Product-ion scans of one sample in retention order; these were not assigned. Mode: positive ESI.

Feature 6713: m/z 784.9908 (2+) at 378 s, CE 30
184.0733 100
1244.6898 59
307.2627 34
1243.6892 32
1288.7189 32
1245.6941 24
1287.7285 15
309.2788 15
481.2618 14
308.2668 13
1289.7251 13
1374.8405 13
437.2357 13
525.2876 11
1330.8119 11
1418.8658 10
393.2087 10
1550.9478 9
349.1826 8
1286.7974 8
305.1573 8
261.1297 6
1375.8375 6
526.2914 6
569.3160 6
339.2886 6
1551.9525 5
1331.8335 5
177.1115 5
482.2616 5
1112.6091 5
1246.7004 4
185.0767 4
438.2382 4
1156.6479 4
1242.7501 4

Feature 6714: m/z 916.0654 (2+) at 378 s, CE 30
1507.8450 100
307.2630 88
1508.8497 53
569.3145 31
525.2886 30
481.2617 30
1551.8666 30
1638.0062 25
1593.9729 25
1549.9464 22
613.3413 21
437.2365 20
393.2080 17
1505.9290 16
1552.8784 16
349.1826 15
309.2776 15
308.2674 15
1638.9866 15
1682.0315 15
1594.9613 14
177.1114 14
305.1571 14
787.5187 12
1506.9517 12
1331.7285 12
1375.7778 11
1550.9565 11
611.4198 11
1683.0088 11
831.5292 11
699.4728 10
743.4989 10
1785.0909 10
655.4422 10
657.3701 9

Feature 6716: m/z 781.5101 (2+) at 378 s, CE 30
307.2630 100
177.1120 29
308.2664 14
155.0703 8
239.1486 7
283.1740 7
175.0968 6
309.2790 6
331.1747 6
243.1226 6
195.1218 5
199.0965 5
263.2366 5
287.1502 5
289.2523 5
327.2003 4
245.2260 4
226.9258 4
307.3089 4
161.1326 4
375.2013 3
351.2904 3
163.1483 3
551.3195 3
495.2642 3

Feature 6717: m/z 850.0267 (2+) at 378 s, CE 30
1375.7664 100
307.2631 70
1376.7654 47
1419.7948 37
525.2873 24
481.2616 24
1461.9026 18
437.2353 18
1420.7864 16
569.3142 14
349.1838 14
393.2094 14
1505.9093 13
1417.8662 12
1549.9363 12
177.1123 12
1373.8361 11
309.2775 10
1506.9293 10
308.2661 10
305.1563 10
1462.8824 9
1199.6609 9
613.3398 9
1418.8558 9
699.4648 8
1243.6824 8
1155.6324 8
1550.9370 8
567.3865 7
743.4981 7
1374.8766 7
611.4173 7
655.4415 7
1287.7085 7
1682.0442 7

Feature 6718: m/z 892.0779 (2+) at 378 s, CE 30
307.2630 100
177.1120 26
308.2663 19
155.0704 6
175.0963 6
239.1492 5
327.2024 5
283.1755 5
289.2519 4
309.2773 4
351.2888 4
195.1208 4
221.1375 4
371.2289 3
333.2771 3
287.1469 3

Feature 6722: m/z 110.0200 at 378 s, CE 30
110.0199 100
77.9987 68
87.0040 38
88.0042 38
78.9989 28
42.0338 20
89.0082 17
68.9934 10
90.0083 9
98.0135 6
82.9966 5
69.9936 5
99.0134 4
83.9967 3
97.0096 2

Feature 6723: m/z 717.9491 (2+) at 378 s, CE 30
1111.6083 100
1155.6326 70
577.5189 61
307.2596 52
184.0733 51
1112.6121 41
313.2740 30
306.2790 30
1156.6359 27
1417.8682 24
481.2606 20
437.2344 19
1418.8636 17
299.2583 16
1241.7657 16
1197.7277 15
1285.7843 13
393.2082 13
314.2758 12
282.2798 12
1242.7660 10
1286.7898 10
261.1303 10
525.2875 9
349.1839 9
1153.6960 8
283.2854 7
195.0022 7
308.2648 7
305.1562 7
785.4273 7
741.3879 7
1023.5580 7
308.2974 6
217.1045 6
829.4440 6

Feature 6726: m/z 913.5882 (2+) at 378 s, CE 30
307.2632 100
177.1121 25
308.2670 13
309.2784 11
831.4969 8
155.0702 6
175.0966 5
289.2529 5
283.1754 5
239.1489 5
327.2018 4
221.1379 4
351.2881 3
419.2261 3
245.2266 3
831.9934 3

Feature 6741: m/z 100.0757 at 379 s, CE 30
100.0757 100
59.0604 3

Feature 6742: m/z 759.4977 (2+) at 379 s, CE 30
307.2634 100
184.0734 93
177.1121 28
313.2737 15
308.2670 11
155.0702 8
239.1502 7
283.1754 7
195.1227 6
309.2783 6
287.1479 6
175.0970 5
245.2271 5
314.2771 5
243.1225 5
199.0962 5
185.0762 5
263.2379 4
604.5325 4
221.1378 4
289.2528 4
331.1738 4
371.2280 4
375.2020 4
175.1486 4
327.2008 3
419.2291 3
151.1487 3

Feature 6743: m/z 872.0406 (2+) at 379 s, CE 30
1419.7946 100
307.2630 82
1420.7877 44
1463.8201 35
525.2877 24
481.2616 22
569.3141 19
1549.9346 18
393.2098 17
1464.8193 17
1505.9125 16
437.2341 15
1461.8923 13
1506.9091 13
349.1830 13
177.1122 11
1593.9725 11
309.2789 11
308.2663 11
613.3397 11
1417.8593 10
1550.9364 10
1594.9723 10
1462.8923 10
1373.8389 9
305.1567 9
743.4908 8
1418.8719 8
699.4642 8
787.5210 8
1287.7084 8
1697.0264 8
655.4418 8
1199.6472 8
1243.6886 8
611.4130 7

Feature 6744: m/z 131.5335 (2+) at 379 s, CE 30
111.0202 100
90.5069 74
99.5122 54
86.0964 36
112.0178 14
88.0042 12
91.5046 12
131.5335 11
78.9989 11
111.5219 10
100.5099 7
91.0088 5
138.9800 3
100.0141 3

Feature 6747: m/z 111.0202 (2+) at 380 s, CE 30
90.5069 100
111.0202 75
99.5122 59
78.9990 43
88.0043 26
91.5046 14
115.9640 13
83.9968 12
100.5099 11
138.9800 8
131.5335 7
91.0090 7
133.9745 6
79.9967 6
69.9937 5
100.0138 4
97.9998 4
89.0018 3
139.9881 3

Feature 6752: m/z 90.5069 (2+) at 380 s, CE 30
44.0495 100
72.0805 3

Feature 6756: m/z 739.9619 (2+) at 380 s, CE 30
1155.6334 100
1199.6608 73
306.2793 55
307.2631 54
1156.6342 37
1200.6641 27
1461.8882 21
481.2611 19
437.2346 17
1285.7817 15
1329.8058 14
1241.7646 14
309.2777 13
393.2103 13
1462.8910 11
349.1833 10
308.2658 10
1197.7292 10
525.2884 9
261.1312 9
305.1569 9
1023.5522 8
1286.7954 8
1330.8070 8
1067.5756 7
337.2738 6
1111.6050 6
1242.7675 6
917.4947 5
785.4144 5
1153.6901 5
979.5310 5
177.1123 5
217.1039 5
263.2368 5
829.4321 5

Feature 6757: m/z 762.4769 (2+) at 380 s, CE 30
184.0734 100
1199.6620 49
307.2632 29
1200.6626 27
1243.6879 25
185.0768 15
1244.6877 14
481.2619 9
437.2361 9
1201.6637 7
551.3284 7
1505.9246 7
525.2883 6
1329.8057 6
393.2097 6
308.2676 6
1506.9240 6
1373.8417 6
1285.7870 6
1241.7556 6
607.3920 6
1330.8008 5
1245.6975 5
349.1856 5
305.1567 5
457.2300 5
495.2621 4
1286.7811 4
261.1313 4
1242.7675 4
1374.8458 4
309.2794 4
1067.5820 4
186.0784 3
523.3616 3

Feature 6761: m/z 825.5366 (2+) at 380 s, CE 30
307.2633 100
177.1120 26
184.0732 24
308.2673 13
239.1494 7
283.1752 6
175.0968 6
155.0705 5
351.2914 5
289.2528 5
327.2007 5
333.2797 5
309.2775 5
226.9417 4
243.1236 4
287.1507 4
195.1223 4
151.1479 4
307.3091 4
221.1373 3
163.1482 3
161.1335 3
375.1992 3
199.0951 3
219.1230 3

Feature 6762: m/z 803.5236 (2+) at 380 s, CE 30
307.2632 100
177.1121 24
622.6121 13
308.2671 13
623.6149 9
184.0738 8
239.1478 8
155.0701 7
283.1750 6
175.0962 5
289.2531 5
195.1226 4
287.1491 4
351.2896 4
327.2008 4
199.0963 4
245.2265 4
300.2898 4
243.1221 4
226.9337 4
375.2020 3
282.2794 3
309.2791 3

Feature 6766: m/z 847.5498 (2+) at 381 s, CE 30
307.2633 100
666.6392 37
667.6432 29
177.1121 27
282.2796 16
308.2661 13
239.1488 7
155.0704 7
648.6305 6
300.2899 6
283.1760 6
175.0960 6
649.6306 5
264.2685 5
287.1479 4
375.2014 4
289.2530 4
309.2775 4
283.2826 4
221.1385 4
245.2261 4
263.2368 4
184.0739 3
310.3113 3
157.0861 3
243.1232 3
351.2883 3
226.9351 3
371.2263 3

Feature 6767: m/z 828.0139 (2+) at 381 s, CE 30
1331.7404 100
307.2631 71
1332.7446 47
1375.7648 42
481.2622 25
525.2882 22
1376.7670 21
1417.8654 18
437.2351 17
1461.8967 15
393.2103 14
1373.8376 14
349.1833 13
308.2667 12
1505.9137 12
569.3151 11
305.1573 11
1638.0076 10
309.2783 10
165.1130 10
1462.8844 9
1418.8569 9
1155.6337 8
177.1121 8
699.4650 8
611.4182 8
1329.8237 8
1374.8541 8
1506.9142 8
613.3449 7
1199.6709 7
1111.6257 7
523.3567 7
184.0733 7
743.4917 6
567.3900 6

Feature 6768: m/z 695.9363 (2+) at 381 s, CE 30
1067.5825 100
1111.6084 83
307.2633 50
1068.5845 39
1112.6125 34
1373.8391 33
309.2779 26
1374.8336 21
678.6416 16
437.2334 14
393.2095 14
1197.7430 13
481.2614 12
552.3323 12
1198.7361 10
1241.7592 9
311.2954 9
308.2660 9
263.2359 9
262.2530 8
1153.7134 8
608.3946 8
349.1830 7
305.1568 7
979.5320 7
280.2632 7
261.1304 7
479.3337 7
354.2704 7
245.2259 6
217.1047 6
1242.7610 5
355.2711 5
525.2894 5
177.1123 5
785.4150 5

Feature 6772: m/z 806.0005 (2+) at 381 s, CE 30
1287.7130 100
307.2632 64
1331.7427 47
1288.7179 44
1332.7455 19
481.2611 18
437.2354 17
525.2871 17
1417.8629 17
1373.8457 15
393.2097 15
308.2661 12
184.0730 12
349.1842 12
305.1565 12
1461.8934 11
1593.9702 10
1329.8079 10
569.3121 10
1462.8806 8
1285.7902 8
1199.6635 8
1594.9752 8
1418.8553 8
177.1116 7
261.1314 7
309.2773 7
1374.8385 7
1111.5929 6
567.3903 6
1330.8295 6
1067.5784 6
217.1047 6
699.4676 6
523.3600 6
611.4141 5

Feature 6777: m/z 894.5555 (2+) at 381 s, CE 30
1463.8208 100
307.2631 88
1464.8175 73
1507.8525 38
481.2614 28
1508.8452 25
525.2889 24
1465.8231 22
437.2359 22
308.2661 20
569.3138 19
349.1823 16
1549.9326 16
393.2107 15
743.4963 14
1593.9728 14
699.4665 14
1505.9126 13
1594.9730 13
309.2777 13
1550.9407 13
1461.8936 13
655.4415 11
1506.9351 11
613.3408 11
305.1569 11
1638.9919 11
787.5146 10
1637.9913 10
1462.8955 9
1331.7535 9
1375.7793 9
177.1115 9
1417.8862 8
1509.8510 8
1419.8270 8

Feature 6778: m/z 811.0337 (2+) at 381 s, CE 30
184.0733 100
307.2631 17
177.1122 5
308.2667 4
185.0771 4

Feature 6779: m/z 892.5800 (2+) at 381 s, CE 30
307.2631 100
308.2664 38
177.1122 30
309.2779 16
1740.0538 10
808.4799 7
155.0703 7
808.9832 7
175.0962 6
283.1753 6
239.1480 6
230.1396 6
327.2019 5
245.2281 5
221.1386 4
351.2901 4
199.0973 4
289.2531 4
178.1164 4
157.0858 4
161.1328 4
287.1493 3
1741.0653 3
371.2284 3
184.0735 3
310.2820 3
375.2013 3

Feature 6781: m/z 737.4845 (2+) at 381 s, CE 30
307.2632 100
177.1121 26
308.2663 14
155.0704 9
239.1492 8
309.2787 7
195.1221 7
287.1484 7
184.0736 7
375.2019 6
283.1761 6
245.2255 6
331.1757 6
199.0963 5
263.2373 5
175.0970 4
289.2536 4
327.2027 4
243.1234 4
163.1486 3
221.1395 3

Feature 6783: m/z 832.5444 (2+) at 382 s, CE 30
307.2633 100
184.0735 50
652.6256 47
355.0703 30
177.1122 29
282.2796 17
308.2671 15
221.0841 11
651.6490 10
155.0710 10
300.2910 9
299.0601 9
175.0961 8
309.2764 8
634.6136 8
239.1489 7
281.0518 7
1641.0101 7
195.1220 7
283.1751 6
303.2310 5
287.1479 5
415.0376 5
321.2780 5
285.0090 5
239.0943 5
264.2697 5
226.9383 5
225.0430 5
356.0699 4
199.0961 4
263.2375 4
289.2521 4
157.0863 4
327.2023 4
221.1382 4

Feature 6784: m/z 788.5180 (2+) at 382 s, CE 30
184.0733 100
307.2631 11
185.0768 7
177.1119 3

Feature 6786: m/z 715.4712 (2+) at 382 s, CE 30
307.2631 100
715.4767 33
177.1122 25
308.2658 14
239.1485 9
199.0976 8
155.0699 8
306.2786 7
195.1225 7
243.1226 7
287.1490 7
245.2270 6
339.2892 6
226.9379 5
263.2369 5
175.0965 5
309.2772 5
331.1749 4
151.0964 4
175.1488 4
221.1384 4
283.1752 4
161.1320 3
307.3090 3
327.2025 3
151.1483 3
313.2762 3

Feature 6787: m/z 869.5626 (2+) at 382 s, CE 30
307.2632 100
177.1122 23
869.5671 23
308.2667 13
309.2784 9
155.0705 6
787.4688 6
175.0968 6
239.1486 5
245.2265 5
283.1743 5
289.2530 5
327.2019 5
195.1216 4
287.1488 4
199.0962 3
221.1374 3
351.2892 3
375.2028 3

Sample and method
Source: Lacticaseibacillus casei
Instrument: Thermo Orbitrap Exploris 120
Material: bacterial cells
Genotype: wild type
Treatment: hydrogen peroxide oxidative stress
Method: positive ion mode, reversed phase
Medium: MRS
Time: 2 hours
Dose: 1.5 mM
Title: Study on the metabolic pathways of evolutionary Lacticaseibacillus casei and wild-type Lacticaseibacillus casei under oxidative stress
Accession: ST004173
